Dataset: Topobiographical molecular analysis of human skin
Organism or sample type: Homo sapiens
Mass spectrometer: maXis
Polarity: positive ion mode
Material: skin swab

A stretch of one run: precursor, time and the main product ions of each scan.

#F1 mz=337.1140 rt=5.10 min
strong (>30%): 259.081 133.982 257.247 263.080 316.877 147.115 149.145 295.273 331.217 335.194 335.218

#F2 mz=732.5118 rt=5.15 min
strong (>30%): 318.300
medium (5-30%): 319.302 282.279 270.277 320.310 316.320 437.194 283.283
weak (<5%): 300.289 320.206 188.845 318.167 133.100 151.094 255.137 264.278 393.299 405.237 507.665

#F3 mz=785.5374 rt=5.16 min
strong (>30%): 371.326 268.263
medium (5-30%): 372.329 269.266
weak (<5%): 373.327

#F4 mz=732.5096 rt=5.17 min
strong (>30%): 318.300
medium (5-30%): 319.307 437.190 119.087 300.284 316.319 625.365
weak (<5%): 317.326 282.288 95.086 182.103 268.262 199.103 541.300 320.306 254.276 270.282

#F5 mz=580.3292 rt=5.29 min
strong (>30%): 337.105
medium (5-30%): 338.108 335.221 525.304 282.280 540.597 558.371 248.233 279.139 349.374 541.364 578.332 265.148 311.180 313.179 563.353
weak (<5%): 507.336

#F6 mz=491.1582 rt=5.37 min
strong (>30%): 334.095
medium (5-30%): 335.095 475.105 105.034 149.060
weak (<5%): 371.078 476.107

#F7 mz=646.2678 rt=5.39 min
strong (>30%): 337.103
medium (5-30%): 149.059 315.122
weak (<5%): 105.033 150.062

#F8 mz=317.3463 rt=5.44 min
strong (>30%): 149.058 150.062
medium (5-30%): 105.033 245.224 272.302 153.048 257.241 135.964 274.939 299.263 215.001 300.296 109.099 315.184

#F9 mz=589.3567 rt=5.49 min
strong (>30%): 289.144
medium (5-30%): 307.161 191.072 311.126 290.146 353.160 107.093 172.941 321.165 147.047 341.026 505.324 136.926 289.308 297.135 306.166 120.957
weak (<5%): 409.221

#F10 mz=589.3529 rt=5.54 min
strong (>30%): 289.144
medium (5-30%): 290.148 311.130 410.224 569.322 307.154 341.132 279.126 399.230 409.210 209.167 297.220 109.102 327.102 400.253 501.355 153.168 227.131 237.231 407.252 308.154 367.192 369.084 382.158 419.268 113.107 147.046 190.948

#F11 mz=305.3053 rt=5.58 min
strong (>30%): 212.234 285.282 103.074
medium (5-30%): 189.129 223.919 109.106 92.056 291.256 199.165 247.178 91.052

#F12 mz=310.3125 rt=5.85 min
strong (>30%): 310.309
medium (5-30%): 280.295 292.295
weak (<5%): 239.247 293.294 181.878 294.288 268.262 278.863 293.210 291.192 281.297

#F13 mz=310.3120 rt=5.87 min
strong (>30%): 310.310
medium (5-30%): 292.297 247.970 283.164 124.119 270.059 221.231 81.027 251.199 229.026
weak (<5%): 280.300

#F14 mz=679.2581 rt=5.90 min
strong (>30%): 365.134 337.103
medium (5-30%): 338.108 339.118 147.046 366.140 103.022 191.053 191.084 138.066 236.109 262.114 439.211 663.461 257.097 357.221 657.406 677.443 126.000 339.284 549.746 155.103 261.220 285.187 359.220 423.455 645.370 658.727

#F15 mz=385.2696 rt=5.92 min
strong (>30%): 385.268 196.093
medium (5-30%): 138.088 189.104 197.093 175.021 160.115 183.062 324.285 194.108 221.143 149.062 182.119 275.147 383.335

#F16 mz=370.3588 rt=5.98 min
strong (>30%): 170.068 102.093 292.196 353.253 310.307 337.120 168.094 112.119 214.182 279.225 146.067 161.131 326.333 365.206 311.170

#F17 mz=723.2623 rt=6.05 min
strong (>30%): 381.110
medium (5-30%): 382.110 383.114
weak (<5%): 111.088 445.119 551.188 187.041 277.123 105.035 133.084 134.990 721.419 405.269 141.089 384.102 652.852 709.408 721.464

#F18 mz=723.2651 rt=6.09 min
strong (>30%): 381.109
medium (5-30%): 382.111 365.130 383.109 570.691 397.192 167.036
weak (<5%): 196.021 360.974 235.108 275.140 657.972 177.113 357.248 451.686 546.060 95.057 361.201 370.085 380.251 380.151

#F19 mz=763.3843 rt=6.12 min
strong (>30%): 421.232 365.136 422.233
medium (5-30%): 366.142 221.055 423.236 146.981 203.047 321.140
weak (<5%): 423.092 438.092 160.992 322.140 624.783 331.054 746.054

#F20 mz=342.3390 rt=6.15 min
strong (>30%): 163.075 105.033
medium (5-30%): 164.078 324.325
weak (<5%): 106.035 165.083

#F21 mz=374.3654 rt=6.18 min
strong (>30%): 374.361
medium (5-30%): 356.353 357.352 338.339 297.244 114.088 139.147 229.104 303.318 331.134 143.089 294.010 355.316 357.323 107.089 135.117 149.057 178.165 213.186 334.914 372.299
weak (<5%): 372.346 354.328

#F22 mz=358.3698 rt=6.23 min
strong (>30%): 358.367 163.074
medium (5-30%): 301.139 356.371 105.035 164.076 107.071 139.114 177.973 325.324 355.383 265.258 342.308 351.216
weak (<5%): 319.208

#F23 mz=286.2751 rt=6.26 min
strong (>30%): 284.330
medium (5-30%): 139.110 187.166 135.123 95.084 111.120 103.074 284.237 101.058
weak (<5%): 109.100 251.246 205.192 131.104 149.130 215.202 267.169 125.091 211.202

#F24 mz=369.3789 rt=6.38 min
strong (>30%): 369.383
medium (5-30%): 324.324
weak (<5%): 325.329 327.194 154.932 165.089 161.133 166.159 201.173 351.153 209.978 109.096 339.145 95.088 106.087 299.132 367.145 160.027 238.135 247.238 278.143 227.128 333.144 326.331

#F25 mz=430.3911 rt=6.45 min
strong (>30%): 430.387
medium (5-30%): 311.295 312.296 233.119 323.170
weak (<5%): 413.384 324.323 403.140 326.340 412.315 221.119 207.136 215.170 258.253 428.087 149.028 142.063 226.967 242.082 351.149 415.085 156.145 227.027 405.209 411.210 325.329 427.391 310.157

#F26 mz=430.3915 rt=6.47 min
strong (>30%): 430.388 311.291
medium (5-30%): 312.294 234.118 184.180 428.371 327.343 191.067 141.111 345.154 121.101 95.081 105.035 141.162 427.261 205.950 241.189 383.278

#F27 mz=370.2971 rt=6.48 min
strong (>30%): 324.326 227.129 325.333 165.094 173.064 285.278 359.178
medium (5-30%): 259.190 228.132 353.329 201.171 268.268 353.250 368.297 326.335

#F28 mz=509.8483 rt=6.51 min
strong (>30%): 429.315 430.318 509.848
medium (5-30%): 507.866 498.850 133.086 507.367 369.263 507.316 427.178 285.281 233.070 338.230 257.244 336.167 302.979 151.069 482.216 498.971 501.337 431.318 377.221 449.793 473.382 501.830

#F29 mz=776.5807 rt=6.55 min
strong (>30%): 776.574
medium (5-30%): 759.551 133.086 265.167 283.260 349.188 371.168 545.392 760.552 121.061 177.113 161.121 713.747 164.107 313.207 321.131 719.340 741.353 774.477 219.049 301.280 302.249 459.269 476.310 561.302 568.087
weak (<5%): 591.366 397.222

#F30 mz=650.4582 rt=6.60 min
strong (>30%): 650.453
medium (5-30%): 284.271 338.102 646.489 337.102 594.657 647.068 641.824 320.170 321.088 258.185 451.036 133.084 139.142 189.001 258.921 476.296 589.104 141.067 321.926 615.386 197.016 359.167 394.818 569.115 644.375 647.538 630.476

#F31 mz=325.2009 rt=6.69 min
strong (>30%): 325.199
medium (5-30%): 285.278 286.280 267.271 303.287 103.076 269.135
weak (<5%): 247.240 133.082 273.714 147.088 199.142 251.189 265.284 270.139 292.689 138.131 97.102 140.108 151.113 219.192 249.249 283.263 268.270

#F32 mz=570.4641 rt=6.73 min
strong (>30%): 553.428 371.225
medium (5-30%): 554.435 133.083 134.088 255.232 271.262 353.219 177.114 567.992 540.555 529.084 117.089 507.503 254.138 155.108 195.119 284.271 189.121 268.852 489.785 537.006 123.120 137.137 518.224 285.264 541.762 568.334

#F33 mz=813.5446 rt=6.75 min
strong (>30%): 283.260 813.534 284.266
medium (5-30%): 811.518 133.087 311.282 455.345 283.173 135.085 261.137 710.145 401.216 481.269 782.448 811.479 547.283 806.513 221.143 569.305 802.986 808.525 810.522 811.261 107.072 166.089 231.180 389.178 525.372

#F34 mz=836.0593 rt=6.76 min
strong (>30%): 283.261 836.049
medium (5-30%): 133.084 284.266 177.111 285.266 481.254 309.188 808.024 287.144 592.811 797.008 834.028 155.072 401.216 796.461 119.087 271.266 592.957 827.492 245.145 475.802 482.251 509.315 791.830 800.717 833.546 95.049

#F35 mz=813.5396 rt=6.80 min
strong (>30%): 283.261 813.537
medium (5-30%): 284.266 811.515 806.029 255.232 805.032 239.144 481.259 133.087 514.844 177.110 287.146 807.513 161.120 311.294 525.287 808.004 809.976 685.909 727.720 740.893 769.472 771.961 773.957 283.309 309.279 337.105

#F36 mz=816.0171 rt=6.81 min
strong (>30%): 283.262 814.034 813.536 816.010
medium (5-30%): 255.231 331.169 239.232 133.085 177.111 481.257 284.268 111.043 808.477 113.062 155.068 806.033 375.193 774.966 635.326 708.164 349.177 113.134 182.116 415.272 626.275 221.225 776.459
weak (<5%): 117.090

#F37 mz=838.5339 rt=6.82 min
strong (>30%): 283.263 836.050 838.530 835.546
medium (5-30%): 836.552 284.265 133.086 239.149 327.202 774.978 199.095 830.014 285.270 481.249 587.402 828.035 752.448 797.996 457.219 827.038 131.066 340.215 350.177 807.994 827.539 394.254 526.316 569.308

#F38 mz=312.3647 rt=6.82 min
strong (>30%): 312.362
weak (<5%): 149.060 204.941 230.892 156.983 199.095 201.950 297.249 109.094 149.019 149.099 149.128 257.248 310.315

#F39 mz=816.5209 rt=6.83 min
strong (>30%): 283.262 816.517 814.538 813.533 814.033
medium (5-30%): 284.266 133.087 774.460 255.229 807.993 805.035 243.123 327.194 459.277
weak (<5%): 349.190 325.184 587.427 752.957 413.249 276.157 280.153 806.015 265.158 766.623 807.525 646.381 771.983 752.465

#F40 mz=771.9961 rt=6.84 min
strong (>30%): 283.262 770.013 769.514
medium (5-30%): 133.088 284.265 763.472 375.202 481.253 131.071 239.237 761.484 177.112 730.440 419.228 382.205 283.179 763.980 199.097 255.232 708.926 102.069 699.382 244.131 730.927 766.496 239.153 284.190 305.154

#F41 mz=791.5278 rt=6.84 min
strong (>30%): 283.263 791.524
medium (5-30%): 284.265 133.084 783.517 525.287 697.349 675.459 783.481 131.073 393.200 702.957 727.931 144.073 722.351 305.146 753.453 789.497
weak (<5%): 141.119 177.114 199.104 245.141 296.193 353.937 109.067 310.173 345.002 419.216

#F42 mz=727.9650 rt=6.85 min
strong (>30%): 283.262 727.964 725.490
medium (5-30%): 725.981 481.267 284.266 177.111 133.089 719.455 331.174 337.101 717.975 579.981 437.226 243.119 482.268 503.253 641.658 726.208 283.695 327.213 525.301 585.909 609.075 587.325 108.919 119.048 298.030

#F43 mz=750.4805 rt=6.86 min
strong (>30%): 283.262 750.473 747.996 747.492
medium (5-30%): 284.265 748.501 741.456 741.965 305.164 738.984 133.086 221.137 481.263 173.077 742.378 285.262 739.489 589.336 742.488 126.060 551.309 742.057 587.975 283.316 367.142 419.223 420.270 547.263

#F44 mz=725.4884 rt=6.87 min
strong (>30%): 283.262 725.486 284.264
medium (5-30%): 716.970 717.467 239.149 311.296 133.091 338.103 337.105 327.195 723.497 512.910 654.368 616.413 683.396 146.099 199.100 371.195 559.641 622.018 723.687 205.098 285.263 720.893 722.955 179.092 251.133

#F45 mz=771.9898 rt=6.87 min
strong (>30%): 283.262 771.984 770.010 769.515
medium (5-30%): 284.266 763.970 133.086 761.494 761.001 730.433 769.922
weak (<5%): 239.240 175.136 286.124 580.867 102.063 111.045 155.069 178.117 415.774 109.104 431.281 768.890 98.995 99.083 288.203 558.315 119.046

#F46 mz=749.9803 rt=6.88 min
strong (>30%): 283.262 749.973 747.496 747.994
medium (5-30%): 284.265 133.085 739.477 738.985 748.460 331.171 741.953 285.267 593.295 703.052 748.334 185.085 499.304 137.059 142.170 686.419 375.215 569.314 748.086 125.089 229.939 261.133 444.314 595.316

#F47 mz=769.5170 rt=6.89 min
strong (>30%): 283.263 769.513
medium (5-30%): 284.266 761.493 309.278 285.264 133.086 283.175 177.115 437.235 239.143 760.993 767.487 311.290 631.437 763.972 293.200 481.267 525.297 433.190 606.702 761.999 632.429 479.269 627.375
weak (<5%): 137.063 539.668 651.404

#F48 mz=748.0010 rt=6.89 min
strong (>30%): 283.261 748.003
medium (5-30%): 284.266 741.450 177.106 740.465 285.267 739.479 738.983 587.413 349.181 481.256 594.327 393.212 137.133 460.386 129.053 463.235 219.122 221.140 435.220 573.339 614.336 655.390 702.736 262.133 314.746 375.213

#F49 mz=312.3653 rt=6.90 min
strong (>30%): 135.043 251.158 277.166 111.078 105.074 105.031 149.061

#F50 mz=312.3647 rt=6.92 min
strong (>30%): 312.362
medium (5-30%): 149.058
weak (<5%): 271.261 310.321 151.984 160.100 149.021 135.043 145.101 161.093 251.085 105.070 259.241 175.141 253.251 277.908 231.214 289.271

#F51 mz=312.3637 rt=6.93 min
strong (>30%): 312.361
weak (<5%): 135.126 310.234 97.100 167.172 271.261 210.872 106.038 149.057 296.287 247.199
